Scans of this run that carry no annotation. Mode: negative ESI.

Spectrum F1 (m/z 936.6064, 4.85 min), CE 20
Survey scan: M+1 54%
52.028[4];
158.979[11];
187.985[2];
211.019[2];
214.833[14];
239.826[4];
310.261[2];
367.341[5];
371.361[4];
395.017[4];
397.030[5];
467.873[3];
503.908[2];
522.853[5];
545.459[7];
617.005[4];
652.343[3];
696.475[3];
710.221[2];
759.969[6];
772.266[5];
772.526[4];
777.112[4];
806.465[5];
848.515[3];
860.685[2];
870.489[2];
936.607[100]

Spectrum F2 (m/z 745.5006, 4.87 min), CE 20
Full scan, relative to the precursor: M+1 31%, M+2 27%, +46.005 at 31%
59.016[4];
107.914[4];
118.924[10];
130.946[4];
134.102[5];
215.128[12];
261.110[4];
273.702[10];
276.872[5];
277.213[8];
281.250[14];
295.227[44];
305.104[3];
320.965[6];
330.043[6];
337.310[100];
338.314[13];
387.251[7];
397.743[4];
407.278[23];
418.389[5];
469.681[6];
577.433[8];
629.375[6];
724.914[3];
727.490[9];
728.496[6];
745.505[12]

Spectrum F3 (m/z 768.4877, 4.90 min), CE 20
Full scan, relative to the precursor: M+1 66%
61.988[100];
127.042[20];
133.066[18];
139.044[16];
203.040[9];
276.972[22];
351.660[12];
365.012[10];
383.145[9];
388.058[32];
461.268[12];
474.165[10];
528.757[8];
544.283[9];
558.948[15];
586.406[14];
603.493[19];
628.477[17];
665.636[11];
685.914[8];
686.133[16];
686.551[11];
687.216[9];
702.848[12];
719.992[9];
724.690[26];
730.473[8];
768.494[22]

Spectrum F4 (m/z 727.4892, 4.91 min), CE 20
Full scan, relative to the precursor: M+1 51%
59.016[11];
61.989[41];
108.977[14];
215.062[20];
241.186[9];
253.099[18];
255.230[36];
275.965[16];
281.246[100];
284.264[18];
319.232[16];
325.195[36];
382.874[27];
383.138[36];
424.450[20];
465.862[9];
554.988[14];
581.956[25];
606.828[17];
615.909[23];
638.123[21];
668.623[20];
676.608[9];
683.868[17];
693.974[23];
699.330[14];
709.467[18];
727.489[80]

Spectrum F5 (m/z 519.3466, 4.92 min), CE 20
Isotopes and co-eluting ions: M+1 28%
68.996[12];
112.986[100];
121.068[4];
122.163[2];
122.971[2];
147.981[2];
168.974[10];
191.000[2];
204.971[2];
221.019[2];
278.926[2];
324.967[1];
332.896[3];
354.913[1];
357.064[2];
374.381[2];
394.886[4];
453.362[2];
456.343[1];
459.264[5];
459.326[75];
460.323[6];
479.284[4];
479.308[2];
481.274[3];
509.620[4]

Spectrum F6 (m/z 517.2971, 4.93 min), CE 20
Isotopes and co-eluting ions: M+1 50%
43.002[16];
64.077[13];
70.896[12];
103.976[15];
109.007[15];
124.965[15];
157.139[9];
166.978[30];
168.975[100];
187.057[18];
204.966[12];
222.012[9];
235.268[14];
235.748[6];
247.818[8];
271.009[7];
272.231[15];
334.185[8];
348.066[8];
353.220[10];
371.255[15];
407.294[15];
423.127[16];
452.341[7];
473.371[11];
477.290[25];
479.279[24];
494.707[11]

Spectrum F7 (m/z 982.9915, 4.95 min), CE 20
59.998[14];
61.988[100];
96.020[13];
104.970[6];
124.979[11];
130.173[10];
180.033[5];
348.144[13];
455.163[10];
491.759[5];
547.913[13];
555.165[6];
590.925[5];
617.212[11];
750.890[5];
801.587[8];
802.216[7];
807.002[14];
807.990[17];
808.988[34];
838.634[7];
858.095[8];
861.418[7];
942.443[7];
943.449[7];
950.760[5];
963.352[8];
982.992[12]

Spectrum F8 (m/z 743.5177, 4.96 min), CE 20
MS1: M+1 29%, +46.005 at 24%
44.964[9];
85.007[12];
141.014[8];
157.013[8];
190.787[8];
283.188[15];
283.263[7];
297.245[8];
337.311[14];
357.228[14];
373.749[9];
433.149[10];
441.389[7];
445.179[9];
456.877[23];
463.271[13];
469.704[12];
471.142[8];
496.912[8];
497.022[18];
521.685[10];
554.006[7];
597.116[12];
620.860[16];
699.045[13];
705.639[15];
707.579[13];
743.521[100]

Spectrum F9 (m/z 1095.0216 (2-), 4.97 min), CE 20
63.727[4];
94.517[4];
109.806[4];
143.526[5];
171.970[2];
193.736[2];
196.133[4];
199.977[3];
214.441[3];
427.850[7];
484.030[2];
485.170[2];
645.165[3];
674.224[2];
698.402[2];
821.373[4];
839.234[6];
906.723[3];
995.762[2];
1063.197[4];
1074.611[3];
1085.470[5];
1091.460[3];
1095.021[100];
1200.311[6];
1399.613[4];
1449.175[3];
1495.933[5]

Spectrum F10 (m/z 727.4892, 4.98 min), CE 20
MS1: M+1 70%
85.006[34];
130.942[16];
183.001[10];
210.026[10];
214.807[7];
266.121[17];
281.248[82];
293.210[19];
295.229[62];
296.228[29];
307.189[18];
319.228[20];
357.925[8];
405.830[14];
435.989[8];
445.847[10];
449.265[51];
467.093[7];
481.840[13];
493.279[20];
498.526[10];
503.862[14];
586.515[8];
592.937[14];
596.369[14];
599.225[17];
643.260[10];
727.493[100]

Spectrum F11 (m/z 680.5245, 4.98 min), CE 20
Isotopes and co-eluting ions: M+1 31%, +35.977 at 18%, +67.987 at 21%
65.000[10];
84.009[7];
85.008[100];
107.968[1];
117.018[6];
176.059[1];
183.162[2];
219.240[2];
266.199[4];
285.842[2];
319.876[5];
351.986[7];
376.160[2];
376.441[1];
412.945[1];
448.860[3];
551.536[4];
583.733[4];
585.035[4]

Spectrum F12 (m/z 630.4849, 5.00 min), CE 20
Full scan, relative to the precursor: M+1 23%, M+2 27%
59.015[36];
68.879[54];
73.962[48];
115.085[54];
191.931[46];
203.064[21];
203.768[30];
213.947[36];
225.124[28];
227.278[92];
229.936[63];
240.728[28];
283.269[55];
298.247[74];
338.888[91];
359.721[39];
407.023[18];
410.850[30];
500.343[43];
530.232[25];
546.490[37];
568.818[47];
576.501[100];
599.135[41];
599.904[15];
610.367[26];
616.461[60];
630.489[45]

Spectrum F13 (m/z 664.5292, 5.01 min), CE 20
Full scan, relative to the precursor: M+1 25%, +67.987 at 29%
84.012[5];
85.007[100];
144.815[2];
226.085[3];
255.236[6];
256.230[7];
257.233[2];
304.285[4];
319.013[3];
326.184[2];
330.971[2];
337.237[2];
351.067[3];
366.895[3];
412.239[5];
419.232[2];
421.933[2];
427.200[5];
456.959[2];
457.961[2];
466.298[4];
500.128[8];
589.017[2];
591.415[2];
592.573[3];
631.897[6];
646.507[4];
649.267[2]

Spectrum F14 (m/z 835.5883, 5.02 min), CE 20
45.943[18];
61.989[15];
127.054[19];
130.946[25];
151.001[8];
157.096[8];
255.230[11];
283.264[8];
297.204[13];
297.241[15];
327.803[13];
347.381[9];
471.219[8];
473.516[14];
494.846[8];
506.535[18];
523.327[12];
582.617[11];
594.329[12];
650.684[9];
690.143[9];
719.162[10];
761.550[100];
762.553[13];
776.531[9];
777.499[11];
787.004[11];
835.588[47]

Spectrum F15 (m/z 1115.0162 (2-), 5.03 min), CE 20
57.707[2];
147.006[2];
156.604[2];
172.550[3];
291.198[3];
373.058[2];
534.879[2];
571.085[4];
602.363[3];
630.387[2];
677.196[2];
700.452[2];
762.371[3];
890.512[2];
918.174[3];
1037.240[2];
1066.996[3];
1074.528[3];
1084.944[3];
1085.008[100];
1085.441[2];
1085.510[72];
1085.762[2];
1086.013[9];
1086.257[2];
1086.369[2];
1086.724[2];
1654.003[2]

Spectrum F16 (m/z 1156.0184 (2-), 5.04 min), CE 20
75.935[9];
85.150[7];
112.983[16];
126.862[7];
140.013[14];
141.018[13];
142.391[11];
162.919[8];
333.189[7];
453.052[8];
459.405[7];
472.766[7];
781.333[14];
970.917[12];
1085.015[9];
1086.061[10];
1095.997[100];
1096.496[81];
1097.000[28];
1126.010[31];
1126.510[8];
1127.003[23];
1146.967[9];
1156.004[8];
1503.903[9];
1599.853[9];
1620.532[9];
1621.630[10]

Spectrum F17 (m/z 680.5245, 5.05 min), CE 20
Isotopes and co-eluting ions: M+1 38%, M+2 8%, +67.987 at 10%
61.987[4];
65.001[13];
84.010[14];
85.007[100];
112.986[7];
165.154[5];
183.861[2];
191.830[4];
255.230[2];
285.994[2];
294.104[1];
302.197[2];
325.187[2];
372.823[1];
384.432[1];
391.221[3];
415.230[2];
434.974[4];
450.365[1];
485.055[1];
496.735[1];
501.992[1];
525.836[1];
532.984[2];
578.240[1];
608.791[2];
622.507[3];
656.699[3]

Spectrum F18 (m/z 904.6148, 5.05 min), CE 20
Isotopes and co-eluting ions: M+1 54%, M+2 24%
141.016[8];
171.807[7];
213.973[2];
230.970[8];
250.192[5];
270.788[4];
325.170[4];
326.191[2];
365.702[5];
394.258[4];
409.234[4];
492.539[4];
502.709[2];
526.139[3];
551.808[4];
555.299[3];
555.669[2];
615.297[3];
625.262[3];
651.349[3];
667.941[4];
760.843[2];
784.822[5];
818.469[3];
824.256[2];
830.590[2];
873.975[2];
904.618[100]

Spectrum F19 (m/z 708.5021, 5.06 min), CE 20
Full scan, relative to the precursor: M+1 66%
61.989[13];
112.986[100];
123.867[11];
126.171[11];
285.265[10];
290.020[16];
318.214[6];
338.921[8];
360.229[13];
365.262[8];
445.716[15];
462.024[10];
465.908[10];
478.154[9];
487.147[7];
505.344[14];
508.819[8];
510.711[8];
525.016[8];
544.980[9];
582.986[12];
592.244[10];
594.782[16];
621.354[8];
634.441[9];
657.777[9];
691.453[9];
699.487[20]

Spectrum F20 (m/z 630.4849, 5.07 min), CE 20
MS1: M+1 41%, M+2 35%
51.023[59];
61.926[69];
103.930[49];
138.840[33];
176.927[64];
179.032[24];
220.993[54];
237.004[23];
256.130[12];
266.251[100];
284.891[15];
289.047[21];
290.260[72];
291.202[55];
302.922[42];
343.298[52];
364.084[35];
365.717[22];
394.720[45];
416.817[12];
463.668[58];
463.735[36];
521.415[36];
551.473[8];
576.501[43];
577.501[15];
602.392[56];
630.482[55]

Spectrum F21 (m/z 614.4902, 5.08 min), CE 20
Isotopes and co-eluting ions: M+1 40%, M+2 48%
179.880[12];
219.158[52];
255.235[44];
258.192[37];
280.946[24];
335.322[11];
348.928[12];
375.215[82];
382.200[11];
417.321[66];
422.947[78];
423.283[52];
428.066[18];
429.802[76];
429.901[100];
451.309[44];
476.916[77];
494.893[56];
535.844[61];
543.335[30];
554.243[33];
603.502[37];
606.972[26];
614.493[77]

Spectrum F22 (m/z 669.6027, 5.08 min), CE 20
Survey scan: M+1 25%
81.999[3];
107.906[2];
133.150[3];
142.897[3];
143.909[2];
167.030[2];
169.087[3];
230.194[2];
252.076[1];
255.230[3];
268.916[5];
271.729[1];
283.263[100];
284.264[10];
285.942[1];
341.228[6];
367.354[2];
432.491[3];
436.352[2];
442.230[2];
448.946[1];
477.333[5];
504.994[3];
511.614[2];
524.249[2];
538.276[8];
633.033[2];
661.829[4]

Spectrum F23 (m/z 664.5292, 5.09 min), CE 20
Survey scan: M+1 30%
45.069[3];
85.008[100];
86.011[10];
115.116[7];
141.018[7];
141.071[3];
172.961[10];
191.841[2];
208.791[3];
219.076[2];
237.860[5];
251.072[7];
257.233[5];
258.131[2];
259.988[7];
270.114[8];
352.345[7];
356.158[8];
363.177[4];
419.240[5];
454.555[5];
466.288[8];
486.687[5];
498.502[3];
508.013[3];
514.929[9];
519.980[4];
639.476[3]

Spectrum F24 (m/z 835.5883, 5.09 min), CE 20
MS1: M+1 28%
53.938[5];
85.009[12];
99.892[5];
130.942[14];
158.978[8];
162.149[5];
167.975[11];
255.236[5];
256.236[7];
298.235[7];
361.695[10];
375.713[6];
395.224[9];
408.438[6];
410.446[5];
452.271[13];
519.609[9];
575.334[5];
588.377[8];
639.476[7];
691.459[6];
736.054[9];
760.548[8];
761.552[100];
762.558[20];
763.657[5];
832.040[6];
835.589[37]

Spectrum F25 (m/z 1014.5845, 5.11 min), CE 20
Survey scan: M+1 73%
134.143[6];
141.017[24];
143.992[5];
223.020[100];
225.234[4];
259.982[4];
283.836[7];
292.080[6];
317.253[9];
325.183[10];
337.240[5];
376.691[5];
391.227[6];
402.274[9];
485.231[5];
505.744[4];
513.213[7];
514.187[7];
524.331[7];
593.259[5];
681.462[6];
715.253[7];
766.367[4];
773.385[4];
850.583[16];
963.773[4];
974.472[5];
1014.589[5]

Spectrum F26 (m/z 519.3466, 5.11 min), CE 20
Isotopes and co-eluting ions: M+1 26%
67.017[3];
68.995[10];
78.006[7];
103.003[1];
107.015[3];
112.985[100];
113.985[3];
122.971[2];
140.185[2];
170.971[9];
171.101[4];
197.249[1];
218.259[3];
256.999[4];
267.061[2];
283.989[3];
372.045[1];
412.311[2];
457.775[1];
459.325[79];
460.319[10];
461.269[2];
462.681[3];
494.490[2];
499.289[2]

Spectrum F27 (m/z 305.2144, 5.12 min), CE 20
59.013[90];
64.970[8];
79.957[15];
91.864[4];
107.034[3];
128.974[4];
141.016[25];
169.917[3];
179.004[6];
182.809[3];
192.168[3];
203.119[7];
206.976[7];
263.913[2];
266.967[2];
269.224[3];
288.982[5];
305.215[100]

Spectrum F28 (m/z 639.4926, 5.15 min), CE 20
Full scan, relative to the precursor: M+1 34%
59.013[2];
61.989[100];
78.079[3];
78.921[3];
98.001[3];
112.986[5];
123.133[3];
201.868[2];
227.068[3];
264.196[3];
269.098[5];
343.300[4];
365.851[5];
393.163[6];
393.423[4];
397.438[2];
417.322[3];
426.873[11];
440.886[6];
459.384[4];
525.495[2];
557.331[2];
560.503[4];
576.118[2];
578.465[3];
579.519[39];
579.852[4];
639.484[3]

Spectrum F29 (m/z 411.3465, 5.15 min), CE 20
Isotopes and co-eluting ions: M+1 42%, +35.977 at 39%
69.034[11];
70.035[11];
83.050[100];
85.976[8];
99.008[4];
102.919[7];
113.023[25];
113.038[4];
122.967[33];
135.041[18];
157.821[7];
172.208[9];
183.100[12];
187.134[3];
241.216[8];
246.982[20];
295.774[6];
306.240[13];
335.047[5];
338.058[2];
345.284[6];
349.157[16];
371.261[4];
379.319[6];
391.276[13];
404.934[12];
411.346[56]

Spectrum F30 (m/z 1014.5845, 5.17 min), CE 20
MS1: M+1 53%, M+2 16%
141.017[100];
223.018[37];
238.912[6];
291.131[5];
337.235[7];
445.235[6];
451.072[6];
462.934[5];
551.482[4];
597.184[7];
640.865[4];
643.357[5];
689.916[8];
706.979[6];
709.438[7];
711.495[4];
731.422[5];
763.091[8];
783.823[7];
793.464[6];
809.450[5];
848.566[5];
850.579[8];
928.957[5];
953.456[6];
969.204[6];
970.967[6];
996.826[7]

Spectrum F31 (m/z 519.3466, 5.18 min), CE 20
42.004[7];
61.986[4];
68.995[13];
77.105[7];
109.010[5];
112.985[100];
144.976[6];
147.886[11];
157.052[4];
166.985[4];
168.967[5];
170.968[7];
190.149[3];
202.787[5];
208.754[4];
433.049[4];
437.347[5];
452.409[4];
453.288[4];
458.150[6];
459.325[75];
459.751[3];
459.957[4];
460.330[8];
464.342[10];
481.290[5];
499.286[4];
499.339[4]

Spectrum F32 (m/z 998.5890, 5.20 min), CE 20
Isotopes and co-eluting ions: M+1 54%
59.014[32];
141.016[100];
223.019[87];
295.194[7];
297.766[9];
309.832[7];
462.464[7];
469.365[10];
491.952[15];
503.249[8];
526.777[7];
527.319[8];
553.920[13];
569.929[11];
581.948[8];
582.954[9];
583.951[11];
584.086[9];
624.521[9];
698.690[9];
699.211[12];
738.034[9];
741.266[15];
749.463[6];
760.547[6];
877.619[13];
916.438[12];
916.585[6]

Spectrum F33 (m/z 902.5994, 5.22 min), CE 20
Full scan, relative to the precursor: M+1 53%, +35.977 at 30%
61.989[6];
89.024[3];
108.988[3];
132.882[6];
159.182[2];
310.058[1];
322.899[4];
350.072[1];
369.769[3];
370.057[4];
382.241[9];
410.857[3];
497.262[3];
501.657[3];
545.272[5];
634.279[5];
636.183[2];
678.055[3];
743.538[2];
744.544[2];
763.647[2];
800.102[3];
827.580[6];
842.261[1];
852.055[2];
852.650[3];
856.093[1];
902.601[100]

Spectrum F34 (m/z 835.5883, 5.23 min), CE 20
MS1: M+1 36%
59.014[5];
61.988[3];
100.968[4];
131.029[3];
204.095[3];
225.948[4];
255.233[4];
256.234[6];
282.334[3];
297.241[13];
298.247[9];
307.774[3];
344.368[3];
379.360[3];
404.039[3];
412.112[5];
420.058[3];
480.312[7];
591.449[3];
653.328[3];
690.472[4];
710.873[5];
760.548[4];
761.552[100];
762.558[14];
776.515[3];
819.742[3];
835.587[29]

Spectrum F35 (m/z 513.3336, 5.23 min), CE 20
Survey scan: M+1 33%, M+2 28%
59.014[100];
69.034[1];
111.103[1];
132.038[2];
141.018[1];
175.866[3];
195.068[4];
201.034[2];
203.129[3];
222.945[2];
246.950[1];
255.230[2];
266.957[4];
266.982[2];
268.949[2];
277.179[3];
282.947[4];
336.092[1];
397.833[4];
405.480[2];
426.356[3];
453.297[1];
453.325[1];
479.971[2];
487.714[2];
495.388[3];
507.120[3]

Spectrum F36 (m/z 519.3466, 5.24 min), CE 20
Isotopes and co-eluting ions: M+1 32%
68.995[31];
79.969[6];
89.886[4];
112.986[100];
126.831[2];
163.075[2];
169.971[5];
170.974[2];
234.283[8];
260.958[2];
270.926[6];
276.982[8];
297.152[7];
376.886[4];
393.093[2];
401.271[2];
423.268[4];
433.158[4];
453.281[2];
459.325[87];
459.838[2];
459.883[6];
460.327[16];
479.286[4];
479.941[2];
480.276[3];
481.279[3];
515.663[2]

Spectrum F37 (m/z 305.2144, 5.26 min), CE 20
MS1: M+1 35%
57.978[16];
59.014[20];
71.009[14];
79.957[64];
80.964[3];
141.016[44];
174.014[2];
285.044[11];
305.215[100]

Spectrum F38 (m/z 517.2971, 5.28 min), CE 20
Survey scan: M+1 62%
78.008[26];
146.963[66];
147.002[34];
164.792[73];
174.100[31];
187.108[32];
188.982[39];
229.863[27];
284.915[47];
310.892[100];
333.201[57];
352.991[36];
362.376[17];
367.015[9];
370.364[26];
410.175[23];
430.089[44];
435.249[78];
437.253[46];
472.802[49];
477.295[77];
479.018[69];
479.279[67];
480.276[25];
485.224[40]

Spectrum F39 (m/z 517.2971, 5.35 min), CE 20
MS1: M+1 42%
61.989[21];
105.919[9];
111.007[8];
122.963[18];
131.037[5];
166.976[36];
167.979[5];
168.137[9];
168.973[100];
170.970[16];
265.887[9];
276.294[8];
291.192[13];
315.004[7];
353.919[12];
367.954[5];
378.203[17];
394.990[22];
434.923[6];
450.983[12];
452.461[5];
457.382[6];
477.280[21];
477.691[6];
478.002[5];
479.280[62];
480.109[8];
497.308[9]

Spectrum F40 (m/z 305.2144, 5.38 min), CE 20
47.953[9];
59.013[100];
93.952[2];
101.007[2];
141.018[15];
141.051[5];
142.889[10];
167.130[6];
221.853[7];
222.183[6];
228.038[3];
261.115[2];
264.908[7];
266.023[3];
272.242[6];
305.216[81]

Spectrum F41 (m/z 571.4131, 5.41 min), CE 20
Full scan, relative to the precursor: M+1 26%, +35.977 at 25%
61.988[11];
66.986[8];
85.007[6];
116.969[6];
125.093[11];
127.054[11];
128.071[12];
130.033[24];
147.056[10];
153.951[5];
183.015[8];
183.962[5];
187.109[13];
213.088[10];
217.120[9];
228.017[9];
242.957[7];
277.122[100];
278.123[6];
280.806[7];
283.106[12];
283.264[12];
311.293[37];
441.353[5];
487.554[5];
488.905[9];
532.200[6];
553.303[5]

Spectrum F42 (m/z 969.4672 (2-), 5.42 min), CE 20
72.890[8];
99.941[5];
100.771[5];
210.128[8];
241.141[6];
255.975[7];
286.695[5];
543.611[8];
640.997[7];
662.787[5];
770.394[6];
842.912[4];
884.624[5];
888.867[6];
928.916[14];
939.460[100];
939.962[65];
940.463[11];
971.145[4];
981.426[4];
1172.625[6];
1286.639[6];
1347.699[5];
1370.039[4];
1404.038[5];
1421.239[5];
1521.366[7];
1551.372[5]

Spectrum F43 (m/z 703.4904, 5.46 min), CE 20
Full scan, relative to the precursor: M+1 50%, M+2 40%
42.999[13];
69.930[4];
100.933[9];
110.985[21];
141.015[4];
236.105[10];
255.230[6];
283.240[11];
283.264[49];
297.244[43];
306.912[4];
340.074[17];
354.292[4];
366.256[5];
377.293[6];
405.124[5];
408.143[5];
423.253[5];
452.278[6];
519.212[8];
529.270[9];
545.054[6];
580.815[10];
634.346[5];
634.740[4];
643.419[4];
675.660[13];
703.490[100]

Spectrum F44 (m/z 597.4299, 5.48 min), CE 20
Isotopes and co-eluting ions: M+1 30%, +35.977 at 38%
80.876[4];
98.863[11];
111.082[5];
131.910[8];
144.973[9];
191.168[6];
203.045[4];
203.070[11];
210.118[9];
232.102[8];
249.890[5];
255.232[18];
259.114[6];
260.117[9];
260.930[8];
277.122[100];
337.307[22];
338.319[13];
348.209[8];
351.947[6];
372.193[6];
379.211[6];
396.336[8];
396.829[6];
434.351[9];
467.365[4];
508.663[6];
551.963[14]

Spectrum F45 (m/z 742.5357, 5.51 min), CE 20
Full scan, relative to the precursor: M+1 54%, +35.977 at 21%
59.013[8];
60.021[14];
80.038[5];
85.009[9];
128.948[4];
186.022[8];
207.065[9];
241.745[8];
281.243[19];
295.230[6];
296.365[9];
297.240[5];
308.714[13];
376.199[7];
392.728[7];
394.189[10];
435.265[3];
460.285[4];
478.291[5];
496.163[17];
497.060[10];
562.861[6];
599.326[3];
653.071[9];
659.249[10];
661.409[11];
693.461[6];
742.538[100]

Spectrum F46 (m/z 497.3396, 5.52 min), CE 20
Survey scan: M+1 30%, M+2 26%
45.048[6];
59.014[100];
60.016[8];
86.086[15];
91.003[9];
94.987[6];
114.045[5];
125.006[14];
145.062[5];
148.044[3];
149.006[6];
195.034[3];
207.010[7];
256.046[3];
266.977[9];
279.731[3];
301.181[6];
332.966[4];
352.673[6];
354.975[12];
376.751[8];
387.785[4];
403.342[6];
427.039[2];
440.769[12];
451.293[7];
456.364[4];
487.095[11]

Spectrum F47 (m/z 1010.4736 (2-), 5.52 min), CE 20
46.253[12];
47.317[8];
90.583[14];
141.017[82];
145.896[16];
226.927[9];
290.082[12];
291.623[19];
308.097[15];
470.159[10];
503.426[15];
518.634[11];
560.058[10];
802.109[11];
858.826[12];
950.452[68];
950.954[100];
951.439[10];
961.931[8];
980.393[12];
980.463[16];
1078.503[10];
1087.847[10];
1166.234[12];
1282.925[9];
1300.485[15];
1343.415[10];
1604.305[12]

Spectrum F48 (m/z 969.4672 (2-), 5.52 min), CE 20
41.656[5];
82.352[6];
82.541[8];
88.904[5];
94.737[7];
141.014[19];
160.977[6];
279.178[9];
290.088[4];
387.162[8];
638.905[7];
705.501[7];
808.934[7];
845.987[4];
847.980[9];
873.065[11];
921.986[4];
939.458[100];
939.964[69];
940.456[11];
1102.290[4];
1126.476[5];
1180.733[4];
1255.688[6];
1314.222[6];
1358.346[4];
1546.584[4];
1697.025[4]

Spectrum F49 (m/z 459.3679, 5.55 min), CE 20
41.999[13];
59.015[100];
84.931[4];
132.994[23];
141.018[12];
151.027[24];
191.071[8];
216.210[10];
220.090[30];
254.247[22];
267.759[8];
276.907[3];
277.758[10];
278.940[7];
283.018[9];
300.087[25];
318.971[26];
328.373[21];
360.381[17];
361.127[5];
409.162[8];
428.771[7];
443.166[8];
457.062[8]

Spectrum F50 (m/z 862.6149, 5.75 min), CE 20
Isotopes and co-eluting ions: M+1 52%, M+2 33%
61.987[24];
68.885[7];
112.110[21];
121.982[9];
156.161[8];
207.936[9];
223.918[5];
242.800[5];
480.307[6];
507.355[8];
534.976[8];
538.461[7];
559.286[7];
591.862[7];
623.331[7];
654.928[9];
662.401[5];
691.376[7];
693.361[6];
698.347[5];
698.761[9];
788.544[15];
788.581[100];
789.590[5];
802.955[6];
848.090[13];
857.344[5];
862.609[17]

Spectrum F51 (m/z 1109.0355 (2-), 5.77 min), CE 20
64.250[5];
122.967[7];
134.950[8];
141.018[23];
222.993[7];
232.292[4];
305.019[5];
327.277[3];
392.838[5];
426.185[4];
456.743[4];
461.986[4];
473.538[4];
543.829[6];
550.291[4];
605.980[4];
687.499[5];
725.363[6];
737.553[5];
806.425[4];
933.803[5];
1023.709[4];
1029.577[4];
1048.518[4];
1109.040[100];
1377.896[5];
1490.771[7];
1641.867[5]

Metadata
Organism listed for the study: Mesocricetus auratus
Instrument: Agilent 6545 QTOF
Study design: Untargeted lipidomics of Syrian hamster brain across hibernation stages: torpor, arousal and euthermic control. The study uses iterative MS/MS to annotate brain lipids and re-identify a methylated lysophosphatidic acid that increases in torpor.
Sample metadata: chromatography: Reversed phase; Agilent InfinityLab Poroshell 120 EC-C18 (100 x 3mm,2.7um); material: Brain
Project: Advanced Lipidomics Using UHPLC-ESI-QTOF-MS/MS Reveals Novel Lipids in Hibernating Syrian Hamsters
Repository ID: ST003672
